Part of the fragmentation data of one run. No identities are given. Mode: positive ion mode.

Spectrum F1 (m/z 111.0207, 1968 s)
97.0101  100
88.0049  31
106.0153  28
111.0210  15
87.0048  9
78.9955  9
96.0096  3
69.0707  3
69.9347  2
55.0552  2
78.9995  2

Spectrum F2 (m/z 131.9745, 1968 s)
97.0102  100
98.0078  43
88.0049  42
90.9040  36
86.0972  33
62.9300  31
121.9666  23
115.9644  22
106.0154  22
89.0026  15
126.9247  13
117.9603  9
100.0145  7
107.0130  7
100.0250  5
78.9998  5
122.0197  5
108.9137  4
118.0356  4
83.0661  3
75.9090  3
55.9352  3

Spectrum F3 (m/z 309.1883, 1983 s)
167.0889  100
97.0113  20
111.0268  16
309.1887  14
291.1763  6

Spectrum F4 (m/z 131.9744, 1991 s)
97.0101  100
88.0049  47
98.0077  43
90.9039  42
86.0972  42
121.9666  28
115.9645  25
62.9300  22
106.0151  20
89.0026  15
107.0132  15
126.9248  13
117.9600  10
108.9143  9
116.9724  6
100.0252  4
69.0705  4
118.9677  3

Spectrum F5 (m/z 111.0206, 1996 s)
97.0100  100
88.0049  30
106.0152  23
111.0210  14
78.9951  9
87.0048  6
69.0707  4
96.0099  4
55.0552  3

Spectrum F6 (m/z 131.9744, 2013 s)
97.0101  100
88.0049  37
98.0078  36
86.0971  32
90.9039  23
89.0025  19
115.9644  19
122.0196  18
62.9300  18
121.9664  16
106.0152  12
99.0039  11
126.9247  9
107.0132  9
117.9600  6
108.9139  5
100.0251  5
55.9353  4
116.9722  4
109.0196  3
75.9273  3
78.9999  3

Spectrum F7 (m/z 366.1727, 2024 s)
343.1566  100
325.1463  12
341.1405  11
323.1301  7
170.8203  3
75.9644  3
52.0585  2

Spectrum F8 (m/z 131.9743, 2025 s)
97.0101  100
88.0049  45
98.0076  36
86.0971  34
121.9664  25
106.0152  21
115.9643  21
90.9038  20
62.9299  18
89.0027  12
100.0250  8
117.9598  8
107.0129  6
122.0196  6
126.9248  5
108.9144  5
78.9998  4
118.0360  4
99.0035  4
116.9725  3
57.0006  3
66.9628  2

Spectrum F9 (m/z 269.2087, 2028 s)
269.2088  100
67.0551  14
121.1016  14
93.0703  12
69.0708  9
81.0705  9
135.1168  7
95.0859  7
251.0208  7
75.9300  6
193.9873  6
93.0166  6
170.8769  6
75.9260  6
253.0961  6
250.8390  6
59.9852  5
70.0013  5
65.0558  5

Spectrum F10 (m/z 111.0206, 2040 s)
97.0100  100
88.0048  44
106.0152  27
111.0210  15
69.0707  13
78.9951  9
87.0047  7
55.0552  5
78.9996  3
69.9345  2

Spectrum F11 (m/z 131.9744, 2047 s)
97.0100  100
88.0049  43
86.0971  38
98.0078  33
106.0151  29
121.9665  27
62.9300  22
90.9038  22
115.9643  20
107.0130  12
89.0027  7
126.9242  6
118.0350  6
100.0249  5
116.9726  5
108.9140  4
122.0197  4
117.9601  4
108.9593  3
55.9353  3
78.9995  3
67.0034  2

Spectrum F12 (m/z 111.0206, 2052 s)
97.0101  100
69.0708  49
88.0049  40
106.0152  22
55.0552  13
111.0210  12
78.9951  10
87.0047  5
69.9346  3
78.9994  2
96.0100  2

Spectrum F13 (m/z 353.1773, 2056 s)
335.1666  100
353.1770  82
333.1504  23
255.0687  11
331.1375  6
336.3275  5
92.0101  5
72.9381  5

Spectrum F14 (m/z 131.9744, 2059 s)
97.0101  100
98.0078  43
88.0049  36
86.0971  32
106.0153  22
90.9040  19
121.9662  18
89.0025  16
62.9301  15
115.9643  14
107.0129  9
117.9600  7
126.9248  6
100.0251  6
108.9145  4
116.9725  3
122.0194  3
118.9682  3
109.0190  3
100.0143  2
92.0133  2
60.0453  2

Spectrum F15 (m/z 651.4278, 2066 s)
353.1772  100
335.1669  95
333.1494  11
354.1817  7
331.1345  6
336.1691  4
259.0635  4
357.1714  3
510.9796  3
69.0986  2
243.7843  2

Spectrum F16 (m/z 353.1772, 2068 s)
335.1665  100
353.1773  92
333.1510  20
331.1349  10
233.0813  6
351.1617  6
259.0633  5
281.1007  4
335.1254  4
90.9483  3
329.1201  3
283.1158  3
81.0707  3
215.0536  2

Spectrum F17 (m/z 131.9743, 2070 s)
97.0100  100
86.0971  47
98.0077  37
122.0194  32
88.0049  31
62.9300  30
121.9663  27
106.0152  26
115.9646  17
89.0024  17
99.0040  16
90.9040  12
107.0130  7
118.0353  6
78.9996  5
100.0250  5
116.9724  4
60.0454  4
100.0140  4
131.9746  3
117.9588  3
59.9539  2

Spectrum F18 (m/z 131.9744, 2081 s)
97.0101  100
98.0078  47
88.0049  38
122.0195  28
86.0971  25
106.0153  22
121.9664  20
62.9300  20
115.9643  19
90.9040  17
89.0026  16
99.0037  12
107.0129  6
79.0000  6
116.9723  5
117.9600  5
100.0249  4
118.9673  4
118.0353  3
92.0107  3
100.0142  3
90.9481  3

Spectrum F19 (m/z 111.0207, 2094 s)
97.0101  100
88.0049  43
106.0153  17
111.0211  11
78.9951  9
87.0048  6
69.0708  5
78.9998  3
55.0552  3

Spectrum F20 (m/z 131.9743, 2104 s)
97.0101  100
86.0972  40
88.0049  39
98.0078  35
90.9039  32
62.9300  25
121.9664  24
106.0153  23
115.9644  18
89.0027  15
100.0250  8
117.9599  7
118.0354  7
126.9247  7
107.0130  5
122.0194  4
92.0089  4
92.0138  4
116.9719  4
108.9147  4
72.9377  3
96.8981  3

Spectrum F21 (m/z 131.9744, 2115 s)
97.0101  100
86.0972  50
88.0049  48
98.0078  33
121.9666  31
62.9300  26
90.9040  21
106.0153  18
89.0026  17
115.9646  14
100.0251  10
107.0132  9
117.9603  7
116.9723  7
78.9996  6
126.9254  5
91.0548  5
118.0353  4
108.9140  4
123.8889  4
67.0099  3

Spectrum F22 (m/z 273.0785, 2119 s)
255.1740  100
273.0787  24
259.0813  18
198.0621  13
185.0961  6
129.9287  6
83.0289  6
199.1109  6
126.9715  6
75.9275  6
246.7191  6
83.9714  5
89.8605  5
62.0608  5

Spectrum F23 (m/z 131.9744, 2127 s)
97.0101  100
88.0049  49
98.0078  37
86.0972  29
106.0154  21
89.0026  19
115.9644  18
121.9666  17
62.9301  16
107.0131  10
90.9039  9
117.9601  8
118.0354  5
116.9723  4
78.9996  4
100.0148  3
100.0252  2
126.9245  2
103.9569  2

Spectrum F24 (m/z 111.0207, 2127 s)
97.0101  100
88.0049  41
106.0153  19
111.0209  13
78.9951  10
87.0048  4
69.0708  4
78.9997  3
96.0099  2

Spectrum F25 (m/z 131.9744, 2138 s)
97.0101  100
88.0049  48
98.0078  41
86.0972  27
121.9666  20
115.9645  19
106.0152  18
62.9300  16
89.0026  15
90.9040  8
107.0131  8
117.9600  8
116.9724  5
78.9994  4
100.0248  3
109.0193  3
69.0710  3
126.9242  2
90.9484  2
118.0354  2

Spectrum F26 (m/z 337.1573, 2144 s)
291.1252  100
271.0985  37
309.1360  27
314.1418  27
273.1156  18
269.0833  10
251.0719  10
116.9637  8
291.1559  8
179.0527  7
201.0216  7
255.1058  6
90.9486  6
92.0120  6
113.9769  5
74.1018  4

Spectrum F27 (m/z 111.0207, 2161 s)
97.0100  100
88.0049  39
106.0153  18
111.0208  14
78.9951  9
69.0707  5
87.0047  5
78.9999  3
96.0098  2

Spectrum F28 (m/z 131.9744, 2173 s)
97.0101  100
88.0048  43
98.0078  40
86.0971  23
106.0152  20
115.9644  17
89.0025  16
62.9300  14
121.9663  13
122.0197  7
107.0131  7
78.9999  5
117.9600  5
90.9041  4
116.9725  4
109.0196  4
100.0249  4
100.0147  4
99.0039  2

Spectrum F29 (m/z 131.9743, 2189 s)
97.0101  100
86.0972  47
88.0049  36
98.0078  28
62.9300  28
121.9664  25
106.0151  18
115.9644  17
90.9040  10
89.0026  9
100.0249  8
116.9724  6
118.0355  5
117.9594  4
107.0133  4
78.9996  4
69.0709  3
57.9429  3

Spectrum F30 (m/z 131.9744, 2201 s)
97.0101  100
122.0196  74
88.0049  40
99.0038  36
98.0078  33
106.0154  20
115.9645  18
86.0972  17
121.9665  17
62.9300  15
89.0026  13
117.9600  7
78.9998  6
107.0126  6
116.9723  5
90.0557  4
90.9040  4
100.0144  3
109.0198  3
118.9679  3
86.0354  2
72.0566  2

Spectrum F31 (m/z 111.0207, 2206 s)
97.0101  100
88.0049  39
106.0153  19
111.0210  16
78.9951  9
69.0708  4
87.0047  4
78.9999  3

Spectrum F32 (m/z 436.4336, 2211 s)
357.3545  100
71.0864  62
93.0373  61
57.0708  53
117.0734  53
85.1019  48
95.0167  41
79.0218  34
77.0425  25
91.0580  25
301.2915  21
436.4330  20
135.0838  19
105.0735  19
103.0578  12
92.0123  11
96.9959  10
131.0888  9
315.3085  9
75.0267  7
216.0696  6
91.0633  6

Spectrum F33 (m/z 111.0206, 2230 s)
97.0101  100
88.0049  39
106.0153  24
111.0210  12
78.9951  7
69.0708  5
55.0552  4
87.0045  3

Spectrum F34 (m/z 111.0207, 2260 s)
97.0101  100
88.0049  43
106.0153  22
111.0211  12
78.9951  7
69.0709  4
87.0047  3
79.0000  3

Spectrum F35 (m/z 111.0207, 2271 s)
97.0101  100
88.0049  43
106.0153  19
111.0210  13
78.9951  6
69.0709  3
78.9998  3
87.0047  3

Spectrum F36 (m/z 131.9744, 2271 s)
97.0101  100
88.0049  43
98.0078  34
86.0972  25
106.0154  23
115.9645  17
121.9664  13
62.9300  12
89.0026  11
90.9040  7
116.9723  6
117.9598  5
107.0132  5
100.0146  4
78.9998  4
100.0248  3
79.9974  3
118.0352  2

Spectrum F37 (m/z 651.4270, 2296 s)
371.1882  100
651.4272  41
353.1764  15
351.1628  15
369.1728  9
285.0790  3
370.1914  3
273.0817  3
372.1895  3
309.2509  2
467.5051  2

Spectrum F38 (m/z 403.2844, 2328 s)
129.0185  100
157.0132  39
185.0810  38
139.0031  17
403.2847  12
259.1538  10
57.0708  9
311.2376  8
217.0349  8
293.2279  6
91.0551  4
133.1013  4
93.0707  4
269.2289  4
95.0865  4
61.0294  4
79.0550  4
107.0860  4
213.0764  4
170.8798  3
237.1636  3
329.1614  3

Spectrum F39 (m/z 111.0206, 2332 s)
97.0101  100
88.0049  43
106.0153  22
69.0708  17
111.0210  16
78.9952  10
55.0552  4
87.0048  2

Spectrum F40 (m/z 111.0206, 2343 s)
97.0101  100
88.0049  32
106.0153  26
111.0210  15
78.9952  9
69.0708  8
55.0552  4
87.0046  2
78.9997  2

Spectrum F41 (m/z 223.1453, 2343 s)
139.0391  100
121.0287  97
223.1459  27
57.0709  8
148.0572  6
92.0140  5
92.0082  5
207.0533  5
85.1020  5
163.0276  5
126.0443  4
95.0861  3
181.0378  3
179.0199  3
90.1012  2
75.9642  2

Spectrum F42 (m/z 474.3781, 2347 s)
236.1493  100
456.3671  27
111.0025  8
80.1115  6
75.9268  6
63.9636  6

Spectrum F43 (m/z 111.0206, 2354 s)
97.0101  100
88.0049  33
106.0152  21
111.0209  10
78.9951  6
69.0708  5
78.9998  2
55.0551  2

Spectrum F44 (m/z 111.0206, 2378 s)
97.0101  100
88.0049  51
106.0152  20
111.0209  11
78.9951  7
69.0707  5
78.9997  3
55.0552  2

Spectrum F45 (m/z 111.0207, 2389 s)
97.0101  100
88.0049  41
106.0152  17
111.0210  13
78.9951  8
69.0707  6
87.0047  3
78.9997  2

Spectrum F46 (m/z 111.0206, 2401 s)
97.0101  100
88.0049  41
106.0153  21
111.0210  12
78.9953  9
69.0708  5

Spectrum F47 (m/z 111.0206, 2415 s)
97.0100  100
88.0049  38
106.0153  25
111.0210  13
78.9953  9
69.0707  6

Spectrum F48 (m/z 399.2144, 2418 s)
296.2949  100
399.2164  67
310.2825  15
57.0709  13
71.0864  12
101.0604  11
170.8777  8
370.1232  8
210.0324  7
75.9268  7
86.9519  6
61.0263  6

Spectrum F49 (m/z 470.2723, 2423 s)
190.0322  100
162.0372  81
117.0579  19
470.2726  12
92.0096  10
146.0601  7
392.2782  7
144.0453  6
92.0146  6
118.0656  5
72.0839  5
264.1992  5
59.9093  5

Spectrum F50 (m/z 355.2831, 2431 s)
355.2820  100
95.0862  12
263.2381  11
81.0706  11
245.2267  10
109.1017  10
67.0551  9
57.0710  9
123.1176  5
85.1022  4
69.0709  4
155.1430  4
75.9256  4
121.1016  4
123.9358  4

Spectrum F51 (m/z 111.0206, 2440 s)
97.0101  100
88.0049  39
106.0152  16
111.0210  11
78.9952  8
69.0708  6
55.0552  3

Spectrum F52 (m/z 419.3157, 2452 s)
71.0864  100
149.0234  87
57.0709  55
85.1020  40
211.9777  10
92.0104  8
309.0966  6
55.0554  5

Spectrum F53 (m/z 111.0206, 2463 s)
97.0101  100
88.0049  40
106.0152  18
111.0210  12
78.9953  5
69.0707  3

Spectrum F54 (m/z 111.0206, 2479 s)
97.0101  100
88.0049  40
106.0152  18
111.0210  10
78.9951  6
69.0706  3
78.9999  3

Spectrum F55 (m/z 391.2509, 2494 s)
149.0234  100
148.9905  70
167.0010  43
71.0864  27
57.0709  23
130.9798  12
167.0341  9
88.9700  8
279.1264  3
85.0656  3
85.1019  3

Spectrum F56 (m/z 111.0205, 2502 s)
97.0100  100
88.0049  40
106.0152  20
111.0209  13
78.9954  8
69.0707  4

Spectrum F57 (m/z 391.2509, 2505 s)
149.0234  100
148.9904  48
167.0011  27
71.0864  23
57.0709  19
130.9800  9
167.0340  8
88.9699  4
85.1020  3
279.1276  3
85.0654  2
223.8797  2

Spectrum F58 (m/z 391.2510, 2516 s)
149.0234  100
148.9902  22
71.0864  18
57.0709  15
167.0011  15
167.0340  9
130.9804  3
71.0828  2
85.1024  2
168.1107  2

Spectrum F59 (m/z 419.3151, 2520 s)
71.0864  100
149.0233  90
85.1020  48
57.0709  46
341.9319  7
138.0751  6
131.1672  6
66.9082  5

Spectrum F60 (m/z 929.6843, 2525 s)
483.3454  100
469.3279  87
92.0088  14
494.2119  8
92.0137  8
129.9279  7
64.9026  5

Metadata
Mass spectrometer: Q Exactive
Sample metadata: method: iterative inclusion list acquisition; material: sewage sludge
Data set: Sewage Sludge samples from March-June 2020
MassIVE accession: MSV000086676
